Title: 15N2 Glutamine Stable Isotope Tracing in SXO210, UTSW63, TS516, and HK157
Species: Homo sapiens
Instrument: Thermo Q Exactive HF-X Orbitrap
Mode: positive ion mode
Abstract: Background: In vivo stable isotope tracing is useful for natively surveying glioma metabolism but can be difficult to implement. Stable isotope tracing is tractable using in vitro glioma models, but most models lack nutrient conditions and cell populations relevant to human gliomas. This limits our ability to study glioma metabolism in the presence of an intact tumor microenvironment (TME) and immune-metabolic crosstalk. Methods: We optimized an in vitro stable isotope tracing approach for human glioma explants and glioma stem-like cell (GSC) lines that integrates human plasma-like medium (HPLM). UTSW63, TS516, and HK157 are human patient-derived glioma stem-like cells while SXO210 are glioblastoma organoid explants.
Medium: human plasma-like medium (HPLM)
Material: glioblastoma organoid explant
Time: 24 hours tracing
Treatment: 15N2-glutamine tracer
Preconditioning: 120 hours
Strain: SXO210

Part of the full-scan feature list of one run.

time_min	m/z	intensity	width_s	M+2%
1.16	416.300	3.0e6	15	-
1.16	249.206	2.4e6	14	-
1.16	593.441	2.4e6	10	-
1.16	680.458	2.1e6	12	-
1.17	488.358	1.8e7	11	5
1.17	620.436	1.3e7	12	8
1.17	504.352	8.8e6	12	5
1.17	548.379	8.7e6	12	6
1.17	460.326	7.3e6	12	-
1.17	592.405	6.6e6	12	-
1.17	708.489	6.3e6	14	-
1.17	818.605	5.0e6	15	-
1.17	752.517	4.0e6	12	-
1.17	636.431	3.8e6	14	-
1.17	427.305	2.8e6	10	-
1.17	571.429	2.4e6	12	-
1.17	615.455	2.3e6	10	-
1.17	121.065	2.1e6	9	-
1.17	372.274	2.0e6	11	-
1.17	527.402	1.9e6	12	-
1.17	796.542	1.8e6	12	-
1.19	228.195	1.1e7	16	-
1.19	834.600	5.6e6	16	-
1.19	777.562	4.4e6	20	-
1.19	820.621	3.8e6	20	-
1.19	839.636	2.1e6	18	-
1.19	678.478	1.9e6	12	-
1.21	243.183	2.9e6	15	-
1.21	837.619	2.7e6	19	-
1.21	779.578	2.4e6	21	-
1.21	549.416	2.3e6	14	-
1.21	796.584	2.1e6	23	-
1.21	790.574	1.9e6	16	-
1.21	288.289	1.8e6	32	-
1.23	766.574	8.0e6	20	-
1.23	832.584	3.6e6	15	-
1.23	798.540	2.4e6	21	-
1.23	804.552	2.4e6	15	-
1.23	485.358	2.2e6	16	-
1.25	782.570	1.0e8	18	-
1.25	810.600	5.0e7	20	25
1.25	808.585	2.7e7	18	-
1.25	794.605	2.5e7	20	-
1.25	806.569	1.3e7	15	-
1.25	780.553	6.3e6	17	-
1.25	822.636	3.1e6	17	-
1.25	84.620	3.1e6	21	-
1.25	744.590	3.1e6	23	-
1.25	772.620	3.0e6	21	-
1.25	766.538	2.6e6	18	-
1.25	772.585	2.6e6	20	-
1.25	86.951	2.0e6	11	-
1.25	824.652	1.9e6	8	-
1.27	758.570	9.2e7	20	-
1.27	786.601	6.8e7	20	-
1.27	784.585	3.8e7	20	-
1.27	796.620	1.2e7	20	16
1.27	750.543	1.1e7	21	-
1.27	792.590	1.1e7	17	-
1.27	776.559	7.6e6	23	-
1.27	756.554	6.8e6	20	-
1.27	768.554	6.7e6	23	17
1.27	774.600	5.3e6	21	-
1.27	836.616	4.7e6	19	-
1.27	718.574	3.2e6	20	-
1.27	726.544	1.7e6	19	-
1.29	760.585	4.5e8	21	9
1.29	734.569	6.8e7	20	8
1.29	732.554	5.3e7	20	-
1.29	788.616	5.1e7	21	11
1.29	84.508	1.6e7	11	-
1.29	706.538	1.4e7	20	9
1.29	753.562	1.2e7	24	-
1.29	768.590	9.8e6	23	-
1.29	746.605	6.8e6	24	12
1.29	84.619	6.3e6	16	-
1.29	780.590	4.9e6	23	-
1.29	778.574	4.6e6	23	-
1.29	837.531	4.4e6	20	-
1.29	838.632	4.1e6	21	-
1.29	748.527	3.3e6	19	-
1.29	774.543	3.2e6	23	-
1.29	730.537	3.2e6	19	-
1.29	835.604	2.7e6	17	-
1.29	754.538	2.1e6	15	-
1.29	225.199	1.8e6	15	-
1.29	738.542	1.8e6	21	-
1.29	84.284	1.7e6	7	-
1.31	585.374	1.7e6	23	-
1.33	746.569	5.6e6	23	-
1.33	724.527	4.7e6	21	-
1.33	755.578	2.2e6	23	-
1.34	752.559	2.7e7	23	-
1.34	748.585	2.3e6	21	-
1.34	744.555	1.9e6	22	-
1.34	720.553	1.9e6	22	-
1.36	122.096	7.4e6	12	-
1.38	84.508	1.0e7	11	-
1.38	760.544	2.0e6	22	-
1.42	754.574	4.5e6	25	-
1.44	520.332	2.9e6	18	-
1.48	432.280	6.2e6	16	-
1.48	813.684	4.6e6	26	-
1.48	476.306	4.2e6	16	-
1.50	564.358	1.9e6	18	-
1.51	184.073	7.0e6	46	-
1.53	388.253	7.1e6	17	-
1.55	344.228	1.0e7	15	-
1.55	730.593	5.5e6	26	-
1.55	705.589	4.2e6	12	-
1.55	627.534	3.1e6	26	-
1.55	327.201	2.9e6	14	-
1.55	504.404	2.1e6	19	-
1.57	733.612	4.0e6	28	-
1.61	729.590	1.3e7	27	-
1.61	300.201	8.2e6	14	-
1.61	283.174	6.5e6	12	-
1.61	482.420	2.3e6	22	-
1.63	703.575	5.8e7	26	7
1.63	731.606	5.3e7	28	-
1.63	456.404	1.4e7	23	5
1.63	717.589	3.8e6	28	9
1.63	478.388	2.8e6	26	-
1.65	239.149	1.5e7	10	-
1.65	256.175	6.1e6	10	-
1.65	689.558	2.1e6	26	-
1.65	502.388	1.9e6	24	-
1.67	476.372	5.3e6	24	-
1.67	274.273	5.1e6	17	-
1.67	474.357	2.3e6	22	-
1.67	701.558	1.7e6	28	-
1.68	480.404	2.1e6	25	-
1.70	454.389	4.0e7	22	2
1.74	138.091	3.7e7	6	-
1.74	195.123	2.1e7	10	-
1.74	217.104	2.4e6	11	-
1.74	212.149	2.0e6	11	-
1.76	452.373	2.3e7	22	-
1.76	450.357	2.0e7	23	-
1.76	144.982	2.3e6	10	-
1.76	428.391	2.1e6	23	-
1.78	298.346	3.4e6	22	-
1.78	705.588	3.4e6	16	-
1.78	675.543	2.8e6	24	-
1.80	138.091	3.5e7	7	-
1.80	195.058	3.7e6	12	-
1.82	428.373	2.3e8	24	2
1.82	426.358	2.1e8	23	-
1.82	448.342	2.3e7	20	-
1.84	424.342	4.3e7	20	-
1.84	440.373	1.8e6	24	-
1.85	414.357	4.6e6	20	-
1.87	132.102	2.2e6	11	-
1.89	160.042	5.7e6	9	-
1.89	335.106	5.1e6	9	-
1.89	176.070	2.8e6	10	-
1.89	114.091	2.0e6	26	-
1.89	300.289	1.9e6	23	-
1.93	425.345	8.8e6	20	-
1.93	422.326	7.2e6	19	-
1.93	705.590	2.3e6	7	-
1.95	400.342	1.4e8	20	2
1.95	398.326	5.0e7	18	-
1.95	544.339	5.9e6	18	-
1.95	282.279	3.0e6	20	-
1.95	168.123	2.8e6	11	-
1.97	151.096	5.7e6	10	-
2.01	522.355	3.3e7	19	-
2.01	524.370	2.4e7	17	-
2.01	508.375	3.6e6	25	-
2.01	360.201	2.7e6	12	-
2.01	546.355	1.9e6	20	-
2.02	396.310	3.9e6	18	-
2.02	472.399	2.6e6	19	-
2.04	634.555	2.4e6	17	-
2.04	242.284	2.4e6	20	-
2.06	520.339	5.6e6	18	-
2.06	124.087	4.4e6	23	-
2.06	480.344	2.1e6	17	-
2.08	372.311	4.8e7	16	2
2.08	470.383	8.1e6	15	4
2.08	510.391	2.3e6	17	-
2.10	370.295	3.8e7	14	-
2.10	226.180	4.0e6	9	-
2.10	468.367	3.9e6	16	-
2.10	394.295	2.6e6	15	-
2.12	496.340	1.2e8	15	3
2.12	466.329	6.8e6	16	8
2.12	466.352	5.6e6	12	-
2.12	494.323	3.5e6	16	-
2.12	244.190	3.0e6	7	-
2.12	368.279	2.8e6	11	-
2.12	86.096	1.9e6	12	-
2.14	444.368	2.4e7	12	3
2.14	393.173	2.2e7	22	-
2.14	343.295	8.5e6	12	-
2.14	482.360	2.8e6	14	-
2.14	464.336	2.2e6	12	-
2.14	502.292	2.1e6	14	-
2.16	124.087	6.5e6	9	-
2.16	123.055	4.6e6	7	-
2.16	240.232	3.9e6	12	-
2.16	464.313	2.9e6	15	-
2.16	480.308	2.4e6	13	-
2.16	221.170	2.1e6	12	-
2.18	442.352	4.1e7	11	-
2.18	344.279	5.8e6	11	-
2.18	482.323	4.9e6	12	-
2.18	438.297	1.9e6	11	-
2.20	214.253	2.6e7	13	-
2.20	416.336	2.0e7	8	4
2.20	440.336	4.6e6	11	-
2.20	438.321	2.4e6	10	-
2.21	414.320	1.2e7	8	-
2.21	123.057	4.8e6	13	-
2.21	125.071	2.8e6	13	-
2.21	326.378	2.3e6	11	-
2.23	368.424	6.2e6	11	-
2.23	388.305	3.5e6	14	-
2.25	123.055	6.1e8	9	-
2.25	360.362	4.3e7	11	3
2.25	790.558	5.0e6	22	-
2.25	247.166	3.9e6	15	-
2.25	814.558	2.5e6	23	-
2.25	225.201	1.8e6	11	-
2.27	836.543	3.9e6	28	-
2.27	80.049	3.5e6	9	-
2.27	91.054	3.3e6	6	-
2.27	340.393	2.3e6	16	-
2.27	838.558	2.1e6	16	-
2.27	605.549	1.8e6	24	-
2.31	123.029	2.1e6	14	-
2.31	122.081	2.0e6	107	-
2.33	332.331	7.1e8	17	2
2.33	86.096	2.2e6	17	-
2.33	83.081	1.8e6	16	-
2.35	240.268	3.6e6	16	-
2.35	812.542	2.0e6	19	-
2.35	840.575	1.9e6	23	-
2.37	332.221	2.3e6	6	-
2.37	332.446	1.7e6	16	-
2.38	330.315	1.7e6	18	-
2.40	91.054	5.7e6	16	-
2.44	304.289	4.3e6	13	-
2.46	123.055	3.0e8	19	-
2.46	171.112	2.3e6	69	-
2.48	304.398	2.5e6	10	-
2.50	225.201	1.8e6	25	-
2.52	304.300	7.3e8	32	1
2.52	212.237	5.4e6	32	-
2.52	76.074	1.8e6	33	-
2.52	346.310	1.7e6	30	-
2.61	130.086	2.3e7	8	-
2.61	244.190	1.9e6	16	-
2.63	302.284	3.1e6	27	-
2.63	304.400	2.6e6	18	-
2.63	226.180	2.4e6	18	-
2.63	360.201	2.2e6	19	-
2.65	304.282	1.7e6	9	-
2.69	123.055	1.5e8	8	-
2.71	284.330	3.1e6	43	-
2.73	123.055	1.1e8	8	-
2.78	130.086	3.0e7	20	-
2.78	304.290	3.3e6	11	-
2.78	91.054	3.2e6	20	-
2.80	414.320	2.6e6	24	-
2.82	148.097	4.6e7	26	-
2.86	83.060	4.0e6	130	-
2.97	388.305	2.5e6	26	-
2.97	304.291	2.3e6	15	-
2.99	86.096	3.4e6	5	-
2.99	304.291	2.1e6	20	-
3.01	202.180	4.9e6	40	-
3.01	79.990	1.7e6	38	-
3.12	134.081	2.9e6	17	-
3.18	150.112	9.5e6	30	-
3.26	168.065	2.3e6	18	-
3.30	86.096	8.6e6	5	-
3.33	150.113	9.7e6	16	-
3.33	270.315	5.4e6	57	-
3.33	88.076	3.2e6	23	-
3.41	349.329	2.0e6	50	-
3.43	83.060	4.1e6	14	-
3.49	348.326	1.2e7	48	-
3.56	88.076	3.2e6	24	-
3.64	83.060	3.7e6	5	-
3.73	212.095	3.4e7	101	-
3.73	124.087	6.9e6	33	-
3.75	302.196	2.8e7	11	-
3.77	227.124	2.1e8	18	-
3.77	125.071	2.2e6	26	-
3.79	118.086	2.1e6	45	-
3.81	453.240	6.7e7	19	2
3.81	235.121	3.8e6	16	-
3.89	247.166	3.3e6	30	-
3.92	171.149	2.1e6	40	-
3.96	88.076	1.8e6	5	-
4.04	320.295	1.2e7	28	-
4.06	150.113	1.7e7	14	-
4.06	332.243	1.8e6	15	-
4.14	150.113	2.1e7	21	-
4.15	118.123	8.9e6	6	-
4.15	86.096	3.7e6	8	-
4.15	88.076	1.7e6	27	-
4.21	83.060	4.3e6	36	-
4.23	118.123	1.3e7	9	-
4.25	164.092	4.0e6	12	-
4.33	83.060	4.3e6	7	-
4.39	304.212	4.1e6	7	-
4.41	134.118	7.8e6	3	-
4.43	83.060	4.2e6	7	-
4.46	118.086	7.8e6	27	-
4.50	86.097	8.1e6	6	-
4.54	134.118	8.7e7	8	-
4.54	135.121	4.9e6	9	-
4.54	460.217	1.8e6	10	-
4.56	86.097	8.5e6	9	-
4.56	95.060	2.4e6	43	-
4.58	136.062	1.8e7	9	-
4.58	150.113	1.3e7	22	-
4.58	268.104	7.7e6	9	-
4.60	83.060	5.0e6	21	-
4.62	114.066	1.1e7	3	-
4.66	316.175	3.9e6	9	-
4.68	232.154	1.0e7	8	-
4.73	115.070	4.7e6	9	-
4.73	227.124	3.6e6	8	-
4.73	139.050	1.8e6	3	-
4.75	114.066	1.2e8	6	-
4.75	118.086	1.2e7	15	-
4.77	95.060	2.4e6	7	-
4.79	114.066	9.2e7	8	-
4.79	121.040	5.9e6	6	-
4.81	139.050	7.4e6	8	-
4.81	171.113	3.6e6	59	-
4.95	130.159	2.1e6	6	-
4.99	137.046	2.9e6	3	-
5.01	276.180	5.3e6	10	-
5.01	74.097	1.7e6	8	-
5.06	132.102	6.1e6	8	-
5.06	83.060	4.5e6	25	-
5.12	137.046	3.9e8	3	-
5.12	88.076	2.1e6	46	-
5.16	137.046	4.8e8	8	-
5.16	159.028	4.8e7	13	-
5.16	175.002	3.9e7	13	3
5.16	138.049	2.5e7	10	-
5.16	130.159	2.0e7	9	-
5.16	118.086	1.2e7	14	-
5.16	295.066	9.7e6	9	-
5.18	273.084	4.0e6	8	-
5.18	138.043	3.6e6	9	-
5.20	218.139	3.6e7	8	-
5.20	137.050	2.0e6	8	-
5.22	130.159	2.4e7	6	-
5.22	118.086	1.8e7	5	-
5.22	271.074	1.3e7	9	3
5.22	95.060	3.9e6	28	-
5.22	137.076	2.3e6	8	-
5.31	402.211	2.4e6	9	-
5.33	95.060	3.5e6	22	-
5.35	171.113	3.9e6	10	-
5.39	118.086	1.4e7	5	-
5.41	74.096	1.9e6	24	-
5.43	120.102	8.6e6	5	-
5.47	120.102	1.8e7	6	-
5.47	150.113	5.9e6	12	-
5.49	171.113	3.6e6	11	-
5.51	120.102	1.8e7	6	-
5.55	74.097	2.4e6	11	-
5.58	120.081	5.0e6	4	-
5.64	166.086	2.3e7	8	-
5.64	120.081	1.3e7	6	-
5.64	146.118	8.4e6	6	-
5.64	258.170	5.9e6	7	-
5.64	83.060	5.1e6	57	-
5.64	86.096	4.1e6	5	-
5.66	118.086	9.6e7	5	-
5.66	85.028	3.1e6	5	-
5.72	118.086	4.8e8	10	-
5.72	204.126	4.5e6	11	-
5.72	204.068	2.6e6	11	-
5.74	156.042	2.4e6	6	-
5.78	118.122	6.9e7	3	-
5.78	321.201	3.7e6	7	-
5.78	140.068	2.5e6	8	-
5.78	235.165	2.2e6	8	-
5.80	204.123	7.1e8	9	-
5.80	137.046	5.9e7	9	-
5.80	132.102	3.2e7	6	-
5.80	119.090	2.2e7	9	-
5.80	85.028	1.5e7	8	-
5.80	307.043	8.6e6	10	-
5.80	86.096	7.4e6	9	-
5.80	291.069	6.3e6	11	-
5.80	177.134	2.1e6	15	-
5.82	269.088	6.8e6	10	-
5.87	118.123	4.1e8	3	-
5.89	220.117	2.1e6	8	-
5.91	118.123	4.5e8	3	-
